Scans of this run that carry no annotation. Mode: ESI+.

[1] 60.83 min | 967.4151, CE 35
mass,relative abundance
781.057,41
795.513,7
838.619,37
879.135,56
920.783,21
931.689,25
948.800,100
959.170,18

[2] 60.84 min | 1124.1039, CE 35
mass,relative abundance
296.125,78
318.963,29
418.431,32
570.212,26
654.359,51
861.500,46
874.300,29
882.100,33
892.284,12
922.238,11
935.952,24
1032.535,100
1088.423,21
1105.903,63

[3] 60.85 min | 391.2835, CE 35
mass,relative abundance
131.002,7
133.022,14
137.014,6
138.977,7
148.964,100
150.021,35
167.092,33
168.021,14
173.224,6
176.832,6
201.127,6
219.115,10
251.105,7
275.755,5
279.086,39
279.938,35
294.823,6
299.364,6
304.145,7
334.145,7
343.100,36
347.969,10
351.224,12
356.980,18
360.881,9
374.124,26
375.067,50
378.671,5

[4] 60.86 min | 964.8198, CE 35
mass,relative abundance
375.788,11
457.537,21
613.438,12
798.041,6
802.276,22
913.316,38
945.137,100
957.027,41

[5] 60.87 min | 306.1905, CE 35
mass,relative abundance
112.880,31
137.905,21
153.180,12
170.858,23
182.997,9
189.036,11
193.244,10
197.099,3
207.217,17
220.848,5
226.794,10
228.977,13
235.277,27
243.015,8
253.213,8
255.080,27
257.222,46
261.026,10
264.316,32
264.990,76
269.212,12
270.839,100
274.934,40
278.272,13
288.142,64
289.112,79

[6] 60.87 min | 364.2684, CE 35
mass,relative abundance
112.943,56
119.125,15
135.168,21
149.002,11
161.105,48
164.996,15
187.099,34
205.076,10
207.170,15
212.868,8
241.246,23
270.887,43
289.861,30
293.093,44
297.244,32
302.264,16
317.790,19
320.227,14
323.054,44
328.848,100
333.310,18
346.180,99
347.026,54
355.402,42

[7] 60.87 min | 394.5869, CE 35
mass,relative abundance
121.914,13
137.035,5
151.044,4
155.004,10
181.101,4
205.021,6
214.939,15
226.078,4
257.052,4
273.104,13
282.313,7
283.256,11
297.332,4
299.271,4
309.298,5
323.159,8
326.812,8
338.306,7
348.082,9
348.693,5
351.187,4
354.217,8
358.925,30
363.254,3
366.124,6
376.423,72
377.396,100
386.026,18

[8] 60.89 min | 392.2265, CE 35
mass,relative abundance
129.050,38
149.876,100
150.913,21
167.067,36
171.223,52
185.124,22
188.993,33
193.042,23
253.050,22
258.941,26
279.176,32
280.041,96
306.350,21
318.147,42
320.172,17
330.072,15
339.085,51
357.029,38
361.316,47

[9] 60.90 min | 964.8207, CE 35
mass,relative abundance
906.727,100

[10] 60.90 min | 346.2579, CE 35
mass,relative abundance
132.848,10
141.057,18
157.066,19
164.957,14
172.066,27
179.172,15
187.011,85
201.218,68
223.056,42
225.139,30
241.110,44
255.119,28
288.355,17
290.135,22
297.052,17
299.258,25
299.981,19
301.021,11
310.002,59
311.002,26
317.362,39
327.854,100
329.302,56
336.368,31

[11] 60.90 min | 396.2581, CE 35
mass,relative abundance
163.022,23
294.358,28
307.330,40
321.913,36
347.332,22
355.237,67
360.202,26
373.302,12
378.456,100
387.970,37

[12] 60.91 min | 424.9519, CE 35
mass,relative abundance
153.074,30
215.236,21
231.106,31
237.214,6
254.038,18
273.189,8
308.219,8
309.012,18
311.097,8
319.334,17
321.263,7
338.846,7
350.168,7
351.267,29
353.226,8
361.213,14
374.910,27
379.224,12
383.784,21
384.955,12
389.040,22
406.231,100
407.350,89
417.050,6
423.275,18

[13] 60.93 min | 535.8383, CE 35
mass,relative abundance
376.347,56
461.392,12
476.449,100
489.101,35
503.157,17
507.387,33
517.237,12

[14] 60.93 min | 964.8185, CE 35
mass,relative abundance
321.172,27
768.974,29
795.527,18
807.887,10
817.596,9
861.752,16
871.916,53
910.123,24
920.729,8
922.492,33
928.868,16
937.711,30
947.409,11
955.907,100
956.527,8

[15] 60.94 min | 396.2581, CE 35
mass,relative abundance
116.072,5
157.084,6
172.152,7
173.052,3
187.082,19
193.037,3
195.203,3
213.084,6
216.948,4
241.167,2
248.212,2
259.277,22
278.242,4
281.885,3
298.112,6
301.317,4
314.055,5
321.220,3
329.018,3
350.144,8
352.091,24
358.933,5
361.099,14
372.918,3
378.203,100
379.270,6
384.657,6
387.358,4

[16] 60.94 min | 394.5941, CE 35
mass,relative abundance
161.153,7
177.166,6
178.875,7
191.209,8
196.002,7
219.060,16
223.211,13
248.941,16
270.134,10
271.028,6
291.205,7
319.862,6
333.732,20
336.398,7
341.211,23
344.701,4
350.875,5
357.943,15
359.017,3
366.300,11
370.734,13
376.329,62
377.450,100
383.042,38
386.173,5

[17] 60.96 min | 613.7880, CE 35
mass,relative abundance
214.120,31
286.861,28
337.253,15
353.366,15
451.325,49
517.193,100
560.541,30
590.139,46

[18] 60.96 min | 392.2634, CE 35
mass,relative abundance
121.056,8
131.004,15
135.071,5
148.973,100
149.872,9
151.081,11
158.961,6
167.022,13
168.220,7
172.870,6
204.984,5
217.068,7
257.232,5
259.750,5
260.839,13
261.729,15
280.139,30
308.913,16
317.888,9
319.379,9
325.030,11
327.130,6
342.903,19
350.710,12
356.767,33
364.018,6
374.213,31
375.053,18

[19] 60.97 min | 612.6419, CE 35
mass,relative abundance
259.132,64
350.376,17
363.321,37
367.393,100
553.371,42
561.865,37
593.985,33
595.541,74

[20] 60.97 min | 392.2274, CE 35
mass,relative abundance
112.994,7
122.934,8
127.124,16
148.154,6
149.081,100
150.033,32
161.074,7
165.033,5
166.965,12
179.122,6
205.024,6
216.756,9
251.033,4
258.159,4
261.828,9
266.115,10
280.120,26
288.774,9
296.035,5
342.078,4
343.087,22
345.719,4
348.209,12
356.692,22
361.167,26
365.204,5
373.882,39
375.157,28

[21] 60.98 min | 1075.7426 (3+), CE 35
mass,relative abundance
1736.526,7
1836.685,4
1874.444,24
1892.544,4
1913.269,7
1916.061,14
1919.637,8
1921.556,8
1926.742,5
1931.325,25
1938.534,39
1952.324,25
1957.784,10
1958.586,6
1963.178,100
1968.528,4
1973.118,7
1979.108,3
1981.234,11
1984.066,20
1986.585,4
1987.600,62
1988.519,5
1995.873,11
1996.686,9
1997.542,8
1998.334,7
1999.618,60

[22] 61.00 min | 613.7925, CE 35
mass,relative abundance
221.060,46
294.885,88
350.372,22
370.929,45
415.462,33
423.932,48
437.220,34
455.239,75
456.876,21
555.694,37
567.641,39
577.708,26
595.886,100
597.317,19
605.150,79

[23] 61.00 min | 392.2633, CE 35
mass,relative abundance
149.044,100
149.970,66
154.871,10
167.112,17
174.876,18
183.222,10
184.116,61
200.999,18
206.924,17
221.099,14
225.922,10
242.920,22
257.271,21
261.804,100
267.194,25
278.831,10
280.104,32
302.120,52
303.094,36
306.289,39
329.122,38
343.280,27
351.423,28
374.185,98
375.307,36

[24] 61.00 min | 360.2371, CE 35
mass,relative abundance
173.148,24
190.903,44
193.026,66
194.842,44
211.108,17
219.129,13
222.804,15
227.222,68
266.137,22
271.109,59
277.177,29
324.866,32
340.866,40
342.149,100
343.024,74

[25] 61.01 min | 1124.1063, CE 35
mass,relative abundance
687.576,65
972.231,100
991.924,37

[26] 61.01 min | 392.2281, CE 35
mass,relative abundance
115.004,17
122.978,14
124.870,12
149.184,19
149.954,49
163.038,9
165.126,35
167.023,48
168.037,13
182.908,21
188.786,36
192.920,14
219.025,16
258.130,18
261.850,65
279.225,25
280.050,38
306.002,13
325.335,26
328.943,22
332.804,72
343.058,13
345.919,34
356.925,49
360.764,10
361.366,10
374.309,100
375.090,36

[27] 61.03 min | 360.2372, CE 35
mass,relative abundance
119.105,15
120.956,21
139.023,20
165.037,20
184.105,28
196.786,21
201.835,9
231.165,20
237.269,9
240.848,9
245.180,5
249.050,13
253.243,36
269.131,8
271.270,100
278.992,65
283.085,8
289.278,87
293.364,91
301.103,12
301.885,6
311.336,23
315.310,10
323.671,17
343.272,12
351.070,30

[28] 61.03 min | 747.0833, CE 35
mass,relative abundance
532.569,72
725.483,100

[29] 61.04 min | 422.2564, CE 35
mass,relative abundance
125.138,13
154.950,70
200.785,10
220.931,19
230.856,28
239.115,19
255.218,19
257.269,17
281.170,18
283.276,67
293.306,12
297.356,26
324.350,22
333.303,53
351.216,10
354.974,29
363.867,27
369.240,61
372.386,12
373.103,100
377.194,25
381.296,32
387.276,54
391.038,46
395.099,16
403.693,32
405.317,35
413.405,27

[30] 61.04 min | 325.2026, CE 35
mass,relative abundance
268.179,28
269.258,100
289.055,5
307.115,16

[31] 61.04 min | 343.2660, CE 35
mass,relative abundance
145.977,5
148.877,7
179.195,4
269.173,3
279.268,3
301.693,8
307.868,4
311.732,3
325.334,100

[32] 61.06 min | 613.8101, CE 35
mass,relative abundance
308.314,49
371.220,12
415.238,23
455.221,52
498.810,25
515.192,25
551.425,54
553.964,98
571.137,55
571.997,18
582.304,19
584.277,55
595.868,100
596.534,28
597.155,42

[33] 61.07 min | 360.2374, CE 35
mass,relative abundance
152.864,11
155.065,18
161.050,11
167.134,7
177.173,7
178.980,12
209.268,7
213.226,12
217.177,12
230.938,16
237.283,28
247.250,15
249.168,10
255.053,9
265.160,8
271.253,18
275.196,38
297.229,14
307.260,16
311.354,17
315.070,12
323.889,28
324.920,57
329.129,13
332.173,17
341.108,8
342.300,100
343.149,33

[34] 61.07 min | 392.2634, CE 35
mass,relative abundance
112.906,21
116.086,7
122.904,13
135.014,13
142.936,21
149.040,100
149.946,96
160.937,23
166.916,8
168.013,14
179.076,6
184.850,10
191.021,16
199.135,7
241.225,12
261.772,37
262.950,19
279.161,61
280.009,52
289.241,8
333.941,10
339.343,7
342.879,50
356.829,67
357.667,11
361.071,28
374.344,33
375.175,68

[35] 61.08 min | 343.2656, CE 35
mass,relative abundance
146.925,2
286.891,3
297.319,3
307.289,2
325.269,100

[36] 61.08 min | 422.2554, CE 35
mass,relative abundance
161.054,36
162.993,39
171.162,27
174.861,18
192.947,33
201.148,25
234.922,28
240.921,42
279.260,29
288.182,71
297.107,61
309.136,46
311.200,20
319.246,21
325.052,50
348.418,21
351.223,56
356.942,53
359.442,43
375.966,39
378.038,23
386.873,100
391.063,66
402.243,21
404.300,92
405.220,87
409.723,51
413.155,25

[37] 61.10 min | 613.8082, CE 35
mass,relative abundance
220.915,7
252.209,100
347.057,23
355.228,14
366.848,19
397.064,42
441.406,40
453.373,37
554.201,19
557.316,17
576.932,40
595.000,12
596.538,84

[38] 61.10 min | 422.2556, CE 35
mass,relative abundance
144.116,6
187.057,15
203.204,7
227.065,44
243.141,8
257.218,7
267.118,6
268.760,8
288.195,23
290.273,6
292.748,9
311.242,46
324.873,7
337.203,76
341.331,20
351.172,28
355.195,22
359.231,13
364.076,11
369.228,29
373.452,9
379.003,6
386.959,60
391.301,11
399.304,10
403.948,100
404.854,61
414.476,17

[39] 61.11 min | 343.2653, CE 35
mass,relative abundance
177.218,3
179.108,5
184.806,5
202.949,3
254.791,4
268.214,3
301.376,7
325.245,100
325.908,10

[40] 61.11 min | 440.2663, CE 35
mass,relative abundance
145.105,9
166.094,7
204.237,10
253.894,23
255.071,21
294.938,17
319.662,43
346.325,21
354.167,56
386.984,29
394.128,12
404.253,24
405.057,33
422.257,73
423.338,100

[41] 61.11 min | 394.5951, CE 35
mass,relative abundance
120.962,14
157.007,10
208.116,26
215.085,9
219.082,33
283.323,30
335.372,31
339.204,22
341.399,36
351.306,9
352.297,19
363.144,24
376.262,92
377.298,100

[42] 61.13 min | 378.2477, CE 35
mass,relative abundance
115.038,13
124.836,10
128.122,18
131.035,9
145.150,24
147.003,22
150.947,16
175.209,15
193.208,11
289.129,10
311.274,17
319.924,29
336.016,12
343.006,32
360.406,100
369.353,27

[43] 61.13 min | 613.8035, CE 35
mass,relative abundance
317.216,16
369.221,11
427.291,53
431.755,23
433.147,68
440.326,25
447.893,30
454.199,62
479.813,14
493.102,16
513.691,63
557.139,21
572.648,43
595.289,100
597.611,84

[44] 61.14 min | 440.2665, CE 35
mass,relative abundance
218.867,33
290.323,24
302.166,46
339.306,7
381.878,12
387.477,9
405.112,91
417.801,11
422.038,100
422.651,26
423.315,30

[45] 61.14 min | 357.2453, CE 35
mass,relative abundance
187.160,3
209.151,5
274.033,2
321.374,14
339.246,100

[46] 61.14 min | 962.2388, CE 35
mass,relative abundance
393.932,21
933.098,87
943.735,76
953.228,100

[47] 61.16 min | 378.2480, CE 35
mass,relative abundance
107.098,11
113.023,8
123.130,14
125.148,18
129.098,11
131.167,7
132.947,16
137.181,10
141.132,15
142.064,10
144.816,27
151.076,21
166.167,6
177.179,11
191.164,6
202.902,9
207.205,15
238.099,7
265.177,10
292.956,11
311.191,9
314.828,8
341.677,17
343.169,52
359.096,7
360.221,100
361.174,48
366.366,7

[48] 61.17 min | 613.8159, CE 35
mass,relative abundance
347.292,14
491.083,100
568.235,13
569.573,58
596.208,22

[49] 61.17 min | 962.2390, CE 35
mass,relative abundance
362.968,30
571.738,60
674.952,23
676.287,86
700.405,21
813.820,25
903.740,100
915.995,32
934.220,28
943.364,16
944.295,26
945.615,37

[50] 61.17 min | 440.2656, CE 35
mass,relative abundance
155.137,36
255.300,12
295.230,18
329.367,21
367.325,33
369.393,11
386.026,47
394.209,10
395.318,47
410.066,40
422.299,100
423.283,24

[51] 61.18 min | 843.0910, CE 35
mass,relative abundance
698.095,52
712.859,100
722.991,69
780.889,15
826.977,44

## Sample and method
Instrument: LTQ-FT (Thermo Fisher Scientific)
Sample: blank injection
Study: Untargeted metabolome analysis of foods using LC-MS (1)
